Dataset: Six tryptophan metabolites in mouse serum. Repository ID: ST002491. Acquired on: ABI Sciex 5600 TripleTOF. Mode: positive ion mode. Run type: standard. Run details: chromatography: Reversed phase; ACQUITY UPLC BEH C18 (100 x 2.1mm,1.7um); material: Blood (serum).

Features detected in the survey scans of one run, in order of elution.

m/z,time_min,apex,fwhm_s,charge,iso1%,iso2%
79.021,1.47,3.2e4,12,1,13,20
63.997,1.47,1.4e4,7,-,-,-
273.963,1.47,4.0e3,7,-,-,-
256.960,1.47,3.4e3,7,-,-,-
101.003,1.47,3.2e3,7,-,-,-
195.949,1.47,2.8e3,7,-,-,-
178.946,1.47,2.1e3,10,-,-,-
240.988,1.47,2.0e3,7,-,-,-
61.010,1.47,1.9e3,7,-,-,-
225.010,1.47,1.8e3,7,-,-,-
62.990,1.47,1.8e3,7,-,-,-
223.943,1.47,1.6e3,7,-,-,-
130.966,2.65,2.0e3,575,-,-,-
127.073,2.81,1.9e3,10,-,-,-
157.084,4.04,1.7e3,10,-,-,-
195.081,4.08,1.1e4,10,-,-,-
169.120,5.78,1.2e4,12,-,-,-
109.101,6.93,1.7e3,12,-,-,-
180.096,7.21,4.2e3,10,-,-,-
149.045,7.29,1.8e4,10,-,-,-
321.131,7.33,5.0e3,10,1,15,-
185.114,7.53,5.3e3,7,1,10,-
321.131,7.56,1.7e3,12,-,-,-
186.222,8.04,1.8e3,10,-,-,-
331.210,8.67,2.4e3,17,1,12,-
213.110,10.06,2.4e4,10,1,9,-
191.128,10.06,2.0e3,10,-,-,-
211.133,10.18,5.0e3,10,1,13,-
233.114,10.18,4.6e3,10,1,12,-
226.180,10.42,1.9e3,12,-,-,-
277.040,10.49,2.8e4,7,-,-,-
279.038,10.49,1.1e4,7,-,-,-
299.023,10.49,9.4e3,7,-,-,-
301.019,10.49,3.7e3,7,-,-,-
319.161,10.57,2.0e3,12,-,-,-
250.178,11.72,6.4e3,17,1,16,2
228.196,11.72,3.6e3,17,1,16,-
281.051,11.84,4.2e3,7,-,-,-
339.054,11.84,3.9e3,10,-,-,-
223.063,12.04,2.2e4,10,-,-,-
274.274,12.08,4.7e4,7,1,18,-
526.293,12.08,2.1e3,17,1,32,-
290.269,12.20,6.2e3,7,-,-,-
309.131,12.28,1.6e4,10,1,18,-
304.175,12.28,1.9e3,7,1,26,-
353.157,12.32,5.1e3,10,1,18,-
245.079,12.32,2.2e3,7,-,-,-
397.184,12.36,6.9e3,10,1,22,-
392.229,12.36,2.1e3,12,1,29,-
441.210,12.40,3.9e3,10,1,26,-
436.254,12.40,2.4e3,10,1,30,-
520.340,12.44,2.9e3,12,-,-,-
223.063,12.44,2.2e3,14,-,-,-
480.281,12.44,1.7e3,10,-,-,-
437.194,12.79,2.5e4,7,1,26,-
460.270,12.79,6.7e3,7,-,-,-
241.141,12.87,3.4e3,10,-,-,-
399.263,12.87,1.6e3,86,-,-,-
350.255,12.91,3.1e3,10,1,38,-
781.555,13.03,2.0e4,76,-,-,-
398.762,13.03,2.5e3,74,1,19,-
838.511,13.03,1.8e3,36,-,-,-
756.154,13.07,1.8e3,43,-,-,-
415.212,13.11,1.1e5,10,1,32,-
437.194,13.11,7.7e4,10,1,28,-
460.270,13.11,2.3e4,12,-,-,-
195.101,13.15,2.9e3,14,-,-,-
542.323,13.15,2.7e3,48,-,-,-
500.277,13.15,2.6e3,38,1,31,-
167.070,13.15,1.8e3,10,-,-,-
848.541,13.19,2.7e3,52,-,-,-
780.552,13.27,3.8e4,93,-,-,-
391.280,13.27,1.7e3,100,-,-,-
781.066,13.27,1.6e3,26,-,-,-
337.105,13.31,5.9e3,7,-,-,-
822.547,13.31,2.4e3,26,-,-,-
390.772,13.31,1.6e3,74,-,-,-
759.573,13.35,2.9e5,48,-,-,-
521.343,13.35,4.5e3,38,-,-,-
952.537,13.35,2.3e3,38,-,-,-
338.343,13.35,1.6e3,36,-,-,-
356.071,13.39,2.4e3,19,-,-,-
545.342,13.39,2.0e3,29,-,-,-
802.545,13.43,2.1e3,40,-,-,-
726.418,13.43,1.7e3,26,-,-,-
817.576,13.43,1.6e3,17,-,-,-
758.569,13.46,3.2e5,64,-,-,-
850.569,13.46,1.6e3,29,-,-,-
580.361,13.50,2.5e3,12,-,-,-
820.532,13.50,2.1e3,36,-,-,-
407.749,13.50,1.8e3,59,-,-,-
870.540,13.50,1.6e3,17,-,-,-
760.576,13.54,4.3e4,62,1,17,5
526.293,13.54,2.3e4,36,1,34,-
568.340,13.54,8.7e3,40,1,34,22
430.888,13.54,5.4e3,12,-,-,-
820.579,13.54,4.2e3,19,-,-,-
872.547,13.54,3.1e3,45,-,-,-
548.274,13.54,2.1e3,33,1,36,-
764.521,13.54,1.7e3,52,-,-,-
738.507,13.54,1.7e3,17,-,-,-
520.339,13.58,1.5e4,38,-,-,-
502.293,13.58,7.2e3,33,1,30,17
544.339,13.58,5.2e3,43,-,-,-
478.293,13.58,5.0e3,31,-,-,-
796.535,13.58,2.9e3,38,-,-,-
773.551,13.62,2.7e3,48,-,-,-
497.342,13.62,2.5e3,38,-,-,-
546.352,13.62,2.3e3,50,1,58,-
825.579,13.62,2.0e3,26,-,-,-
775.566,13.62,2.0e3,62,-,-,-
782.569,13.66,4.0e5,76,-,-,-
785.588,13.66,9.1e4,86,-,-,-
804.552,13.66,4.4e4,114,-,-,-
744.554,13.66,1.0e4,64,1,42,-
749.531,13.66,3.4e3,88,-,-,-
826.536,13.66,2.4e3,90,-,-,-
528.304,13.66,2.3e3,45,-,-,-
523.357,13.66,2.1e3,36,-,-,-
823.564,13.66,1.9e3,24,-,-,-
412.271,13.66,1.7e3,31,-,-,-
421.253,13.66,1.7e3,76,2,57,-
794.570,13.70,4.5e3,88,-,-,-
872.563,13.70,2.5e3,26,1,72,-
799.561,13.70,2.5e3,36,-,-,-
419.749,13.70,2.4e3,114,-,-,-
780.084,13.70,2.3e3,59,-,-,-
789.548,13.70,2.0e3,76,-,-,-
651.408,13.70,1.8e3,26,-,-,-
852.605,13.70,1.7e3,31,-,-,-
906.570,13.70,1.7e3,62,-,-,-
524.369,13.70,1.6e3,43,-,-,-
790.557,13.74,1.8e4,50,1,56,-
496.340,13.74,6.9e3,59,-,-,-
772.549,13.74,5.1e3,48,-,-,-
848.561,13.74,3.7e3,143,-,-,-
817.581,13.74,1.7e3,19,-,-,-
369.352,13.78,5.6e4,154,1,34,5
770.569,13.78,6.4e3,95,-,-,-
636.388,13.78,4.3e3,19,1,43,-
874.581,13.78,2.5e3,26,-,-,-
870.550,13.78,2.5e3,40,-,-,-
956.511,13.78,2.1e3,45,1,58,-
805.555,13.82,2.4e4,107,-,-,-
750.541,13.82,4.9e3,76,1,63,-
934.529,13.82,4.6e3,62,-,-,-
740.434,13.82,2.9e3,38,-,-,-
966.517,13.82,2.0e3,40,1,59,-
402.773,13.82,1.9e3,81,-,-,-
767.544,13.82,1.7e3,64,-,-,-
852.549,13.82,1.6e3,57,-,-,-
580.362,13.86,5.2e3,19,1,39,-
823.555,13.86,3.2e3,93,-,-,-
410.762,13.86,2.9e3,157,2,57,-
795.572,13.86,2.4e3,76,-,-,-
874.555,13.86,2.2e3,14,-,-,-
744.444,13.86,1.8e3,40,-,-,-
884.495,13.86,1.8e3,43,-,-,-
786.591,13.90,2.5e4,86,1,24,-
717.525,13.90,2.0e3,69,-,-,-
746.561,13.90,1.7e3,88,-,-,-
866.522,13.90,1.7e3,24,-,-,-
783.092,13.90,1.6e3,33,-,-,-
784.583,13.94,2.2e5,88,-,-,-
816.571,13.94,3.7e3,83,-,-,-
606.377,13.94,3.4e3,21,-,-,-
858.600,13.94,3.2e3,48,1,60,-
788.553,13.94,3.2e3,14,-,-,-
868.533,13.94,2.5e3,109,1,50,-
935.532,13.94,2.3e3,67,-,-,-
766.535,13.94,1.9e3,52,-,-,-
598.368,13.94,1.7e3,19,-,-,-
748.528,13.98,7.8e3,76,-,-,-
522.354,13.98,5.3e3,43,-,-,-
650.403,13.98,3.8e3,19,-,-,-
771.573,13.98,3.4e3,88,-,-,-
874.577,13.98,2.8e3,93,-,-,-
826.595,13.98,2.2e3,36,-,-,-
704.414,13.98,2.2e3,26,-,-,-
719.434,13.98,1.6e3,21,1,72,-
779.540,14.02,8.2e3,81,-,-,-
766.573,14.02,7.5e3,102,-,-,-
784.473,14.02,1.8e3,78,-,-,-
821.596,14.02,1.8e3,26,-,-,-
678.427,14.02,1.6e3,36,-,-,-
872.564,14.06,2.8e3,26,-,-,-
916.518,14.06,1.7e3,57,-,-,-
756.554,14.10,1.2e5,64,1,47,-
676.417,14.10,4.8e3,24,1,42,-
846.545,14.10,4.5e3,64,1,72,-
811.593,14.10,2.5e3,140,-,-,-
768.580,14.10,2.2e3,43,-,-,-
817.569,14.10,2.2e3,100,-,-,-
875.582,14.10,2.1e3,62,-,-,-
337.167,14.10,2.0e3,135,-,-,-
420.752,14.10,2.0e3,126,-,-,-
781.084,14.10,1.8e3,17,-,-,-
851.592,14.10,1.8e3,14,-,-,-
698.403,14.10,1.6e3,24,-,-,-
778.536,14.14,1.8e4,71,-,-,-
718.429,14.14,2.8e3,12,-,-,-
862.505,14.14,2.0e3,55,-,-,-
842.585,14.14,2.0e3,19,1,57,-
827.546,14.14,1.7e3,43,-,-,-
806.057,14.14,1.7e3,14,-,-,-
716.522,14.18,3.4e3,90,-,-,-
798.563,14.18,2.9e3,173,-,-,-
411.769,14.18,2.7e3,112,-,-,-
849.566,14.18,2.5e3,26,-,-,-
654.434,14.18,2.1e3,38,-,-,-
124.964,14.18,1.6e3,254,-,-,-
355.224,14.22,1.0e4,7,-,-,-
850.580,14.22,3.3e3,76,-,-,-
751.544,14.22,2.3e3,43,-,-,-
361.167,14.22,1.7e3,119,-,-,-
636.388,14.26,4.7e3,12,1,42,27
902.539,14.26,3.1e3,52,1,55,-
476.312,14.26,2.2e3,57,-,-,-
904.551,14.26,2.1e3,95,-,-,-
870.601,14.26,1.9e3,40,-,-,-
783.573,14.30,2.5e5,76,-,-,-
924.515,14.30,1.7e3,64,-,-,-
864.550,14.30,1.7e3,33,-,-,-
882.584,14.30,1.6e3,17,-,-,-
335.126,14.34,2.1e4,7,-,-,-
313.143,14.34,1.3e4,10,-,-,-
788.551,14.34,3.5e3,48,-,-,-
205.085,14.34,2.4e3,12,-,-,-
733.554,14.34,1.9e3,26,-,-,-
580.361,14.38,4.8e3,10,1,32,-
800.579,14.38,3.6e3,102,-,-,-
858.595,14.38,2.4e3,52,-,-,-
898.574,14.38,1.6e3,14,-,-,-
399.251,14.41,6.3e4,10,-,-,-
767.577,14.41,4.2e3,88,-,-,-
650.403,14.41,2.8e3,19,-,-,-
620.389,14.41,2.2e3,10,-,-,-
818.587,14.45,1.2e4,197,1,48,-
866.576,14.45,2.3e3,105,-,-,-
768.465,14.45,1.8e3,57,-,-,-
884.506,14.45,1.7e3,26,-,-,-
872.552,14.49,2.4e3,43,-,-,-
624.387,14.49,2.1e3,14,-,-,-
876.546,14.53,2.5e3,29,1,63,-
820.533,14.53,2.0e3,31,-,-,-
716.447,14.53,1.9e3,17,1,61,-
857.585,14.53,1.9e3,114,-,-,-
854.568,14.57,9.9e3,78,1,51,-
802.537,14.57,6.1e3,36,1,41,-
772.549,14.57,5.5e3,71,-,-,-
812.541,14.57,5.1e3,69,1,61,-
594.376,14.57,3.5e3,10,1,36,-
840.571,14.57,3.3e3,93,-,-,-
870.546,14.57,2.7e3,83,-,-,-
801.582,14.57,2.4e3,29,-,-,-
301.142,14.57,1.8e3,10,-,-,-
860.500,14.57,1.6e3,52,-,-,-
469.186,14.61,3.4e3,10,-,-,-
662.437,14.61,1.7e3,7,-,-,-
856.579,14.65,4.1e3,95,-,-,-
371.102,14.65,3.4e3,10,-,-,-
504.345,14.65,2.6e3,114,-,-,-
924.528,14.65,1.7e3,26,-,-,-
676.418,14.69,4.5e3,19,1,38,-
698.401,14.69,1.7e3,21,-,-,-
886.525,14.73,1.9e3,45,-,-,-
606.378,14.77,2.7e3,12,-,-,-
766.539,14.77,2.2e3,17,-,-,-
876.532,14.77,1.7e3,52,-,-,-
879.544,14.81,1.8e3,112,-,-,-
878.542,14.93,3.4e3,69,-,-,-
678.433,14.93,2.3e3,69,-,-,-
776.576,14.97,1.7e3,119,-,-,-
864.568,15.01,2.6e3,48,1,53,-
897.554,15.01,1.9e3,26,-,-,-
717.554,15.09,3.5e3,38,1,51,-
814.555,15.09,2.8e3,105,-,-,-
754.536,15.09,1.7e3,59,-,-,-
284.295,15.13,3.2e3,17,-,-,-
622.408,15.13,2.4e3,40,-,-,-
650.440,15.13,2.0e3,19,-,-,-
662.438,15.13,1.8e3,14,-,-,-
731.542,15.17,7.3e3,50,-,-,-
752.523,15.17,2.9e3,45,1,51,-
731.604,15.17,2.4e3,126,1,45,-
729.591,15.21,5.3e3,55,1,44,-
963.566,15.21,1.6e3,21,-,-,-
860.526,15.21,1.6e3,17,-,-,-
836.543,15.25,1.8e3,38,-,-,-
895.604,15.25,1.7e3,48,1,63,-
356.293,15.25,1.6e3,67,2,68,-
730.538,15.29,1.5e4,57,-,-,-
886.517,15.29,2.6e3,14,-,-,-
904.559,15.29,2.0e3,31,-,-,-
822.594,15.29,1.7e3,21,-,-,-
838.552,15.33,2.9e3,83,1,49,-
387.167,15.33,2.4e3,17,-,-,-
718.463,15.33,2.0e3,12,-,-,-
789.562,15.33,1.7e3,24,-,-,-
916.576,15.33,1.6e3,19,-,-,-
823.562,15.37,3.3e3,17,-,-,-
894.603,15.37,2.9e3,43,-,-,-
704.451,15.37,2.7e3,69,-,-,-
888.514,15.37,2.1e3,19,-,-,-
357.302,15.37,1.6e3,45,-,-,-
608.466,15.40,1.3e4,29,1,39,-
878.569,15.40,3.2e3,21,1,63,28
896.552,15.40,2.6e3,19,-,-,-
821.534,15.40,2.0e3,12,-,-,-
720.554,15.40,2.0e3,33,-,-,-
837.034,15.40,1.8e3,31,2,61,-
872.553,15.40,1.7e3,29,-,-,-
775.564,15.44,2.1e3,74,-,-,-
829.055,15.44,2.1e3,33,-,-,-
897.535,15.44,1.8e3,48,-,-,-
648.424,15.44,1.8e3,29,-,-,-
817.561,15.48,2.8e3,19,2,63,-
664.417,15.48,2.2e3,90,-,-,-
743.544,15.48,1.9e3,55,-,-,-
740.522,15.52,4.8e3,112,-,-,-
716.450,15.52,2.1e3,43,-,-,-
806.056,15.52,2.1e3,19,-,-,-
636.420,15.52,1.8e3,29,-,-,-
848.038,15.52,1.7e3,26,-,-,-
429.373,15.56,2.7e3,76,-,-,-
810.530,15.56,2.1e3,31,-,-,-
841.564,15.56,1.8e3,24,-,-,-
524.370,15.60,4.2e3,14,-,-,-
804.995,15.60,2.5e3,14,-,-,-
716.559,15.60,2.1e3,52,-,-,-
839.559,15.60,1.9e3,12,-,-,-
815.054,15.60,1.8e3,19,-,-,-
833.527,15.60,1.7e3,31,-,-,-
675.543,15.64,9.5e3,26,1,35,-
742.538,15.64,4.7e3,93,-,-,-
608.392,15.64,2.8e3,71,-,-,-
329.271,15.64,2.4e3,24,2,55,-
502.329,15.64,2.4e3,69,-,-,-
928.466,15.64,1.9e3,10,-,-,-
184.073,15.64,1.7e3,31,-,-,-
835.596,15.68,3.0e3,40,-,-,-
870.539,15.68,2.8e3,29,1,64,-
430.748,15.68,2.7e3,19,-,-,-
844.529,15.72,4.0e3,83,-,-,-
868.533,15.72,3.2e3,31,-,-,-
720.551,15.72,2.9e3,12,-,-,-
823.036,15.72,2.1e3,29,-,-,-
765.559,15.72,2.0e3,31,-,-,-
811.572,15.72,2.0e3,14,-,-,-
423.263,15.76,5.9e3,100,1,24,-
429.318,15.76,3.6e3,19,-,-,-
962.561,15.76,2.6e3,26,-,-,-
767.541,15.76,2.3e3,43,-,-,-
415.774,15.76,2.0e3,45,-,-,-
879.548,15.76,1.9e3,17,-,-,-
903.540,15.76,1.7e3,76,-,-,-
792.577,15.80,1.3e4,24,-,-,-
774.559,15.80,5.0e3,171,-,-,-
824.565,15.80,3.9e3,48,-,-,-
424.365,15.80,3.3e3,12,-,-,-
741.524,15.80,3.1e3,76,-,-,-
814.575,15.80,2.7e3,26,-,-,-
380.336,15.80,2.3e3,12,-,-,-
776.540,15.80,2.2e3,24,-,-,-
890.519,15.80,2.0e3,97,-,-,-
385.292,15.80,1.9e3,17,-,-,-
834.035,15.80,1.7e3,17,-,-,-
727.564,15.80,1.7e3,12,-,-,-
777.564,15.84,2.9e3,17,-,-,-
846.545,15.84,2.9e3,14,-,-,-
815.579,15.84,2.5e3,24,-,-,-
908.495,15.84,2.4e3,26,-,-,-
826.594,15.84,1.9e3,52,-,-,-
816.572,15.88,4.1e3,38,-,-,-
352.292,15.88,2.9e3,59,2,46,-
743.534,15.88,2.8e3,19,-,-,-
888.558,15.88,2.4e3,119,-,-,-
433.747,15.88,2.0e3,36,-,-,-
430.380,15.88,2.0e3,26,-,-,-
842.520,15.88,2.0e3,19,-,-,-
721.550,15.88,1.8e3,14,-,-,-
828.551,15.92,6.1e4,119,-,-,-
810.589,15.92,1.1e4,221,-,-,-
835.530,15.92,4.8e3,74,-,-,-
794.569,15.92,4.7e3,36,1,53,-
814.545,15.92,4.0e3,12,-,-,-
706.583,15.92,3.3e3,40,-,-,-
826.546,15.92,2.7e3,76,-,-,-
650.435,15.92,2.3e3,12,-,-,-
430.250,15.92,2.2e3,55,-,-,-
431.252,15.92,1.8e3,69,-,-,-
801.585,15.92,1.7e3,21,-,-,-
823.560,15.96,5.5e3,62,-,-,-
768.551,15.96,5.4e3,38,-,-,-
432.749,15.96,3.7e3,97,-,-,-
839.553,15.96,2.5e3,24,-,-,-
502.504,15.96,2.3e3,21,-,-,-
886.508,15.96,2.1e3,26,-,-,-
351.217,15.96,2.0e3,48,-,-,-
746.461,15.96,1.9e3,14,-,-,-
